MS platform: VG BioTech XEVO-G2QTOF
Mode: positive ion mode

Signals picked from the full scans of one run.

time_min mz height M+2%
10.83 299.259 1.2e2 -
10.84 149.026 1.6e2 -
10.84 253.216 1.5e2 -
10.85 111.117 1.6e2 -
10.85 381.077 3.1e2 -
10.85 101.067 2.7e2 -
10.86 241.213 1.2e2 -
10.86 526.445 1.5e2 -
10.86 148.060 1.2e2 -
10.86 265.245 1.2e2 -
10.87 381.083 4.7e2 -
10.87 265.253 4.0e2 -
10.87 723.469 1.8e2 -
10.87 767.487 1.6e2 -
10.87 113.015 1.3e2 -
10.87 177.053 1.2e2 -
10.87 639.170 1.2e2 -
10.87 153.126 3.6e2 -
10.87 422.373 2.1e2 -
10.87 607.274 2.1e2 -
10.87 155.107 2.1e2 -
10.87 254.155 1.9e2 -
10.87 111.521 1.8e2 -
10.87 285.272 1.6e2 -
10.87 526.418 1.6e2 -
10.87 391.287 1.4e2 -
10.87 321.222 1.3e2 -
10.87 197.113 1.3e2 -
10.87 182.958 1.3e2 -
10.87 225.170 1.2e2 -
10.90 449.112 5.0e2 -
10.90 421.353 4.7e2 -
10.90 606.241 3.3e2 -
10.90 465.376 3.1e2 -
10.90 227.199 2.9e2 -
10.90 299.255 2.8e2 -
10.90 163.036 2.2e2 -
10.90 137.129 2.0e2 -
10.90 90.504 1.5e2 -
10.90 256.234 1.4e2 -
10.90 282.254 1.4e2 -
10.90 123.116 1.3e2 -
10.90 315.194 1.3e2 -
10.91 153.131 3.2e2 -
10.91 235.177 2.6e2 -
10.91 135.080 2.3e2 -
10.91 268.084 2.2e2 -
10.91 460.307 2.1e2 -
10.91 309.224 1.7e2 -
10.91 483.397 1.6e2 -
10.91 235.137 1.5e2 -
10.91 236.146 1.3e2 -
10.91 614.483 2.8e2 -
10.91 100.074 2.4e2 -
10.91 182.125 2.1e2 -
10.91 209.153 2.0e2 -
10.91 378.323 1.6e2 -
10.91 189.130 1.5e2 -
10.91 199.173 1.5e2 -
10.91 109.100 1.5e2 -
10.91 548.374 1.5e2 -
10.92 110.019 5.2e2 -
10.92 352.320 5.1e2 -
10.92 459.314 4.4e2 -
10.92 223.988 3.3e2 -
10.92 333.302 3.2e2 -
10.92 618.443 3.0e2 -
10.92 591.384 2.7e2 -
10.92 482.396 2.3e2 -
10.92 382.253 2.3e2 -
10.92 509.401 2.0e2 -
10.92 335.200 1.9e2 -
10.92 353.086 1.7e2 -
10.92 251.183 1.7e2 -
10.92 163.043 1.7e2 -
10.92 170.098 1.7e2 -
10.92 482.421 1.6e2 -
10.92 285.279 1.5e2 -
10.92 273.183 1.2e2 -
10.93 634.430 5.4e2 -
10.93 240.158 5.0e2 -
10.93 255.228 3.7e2 -
10.93 163.111 3.4e2 -
10.93 547.356 3.3e2 -
10.93 601.436 3.1e2 -
10.93 316.202 3.0e2 -
10.93 597.398 2.6e2 -
10.93 315.197 2.3e2 -
10.93 399.256 2.3e2 -
10.93 289.184 2.1e2 -
10.93 622.273 1.9e2 -
10.93 449.100 1.9e2 -
10.93 407.258 1.8e2 -
10.93 151.096 1.8e2 -
10.93 672.417 1.8e2 -
10.93 635.396 1.5e2 -
10.93 436.301 1.4e2 -
10.93 658.502 1.2e2 -
10.95 383.263 4.0e2 -
10.95 233.151 3.6e2 -
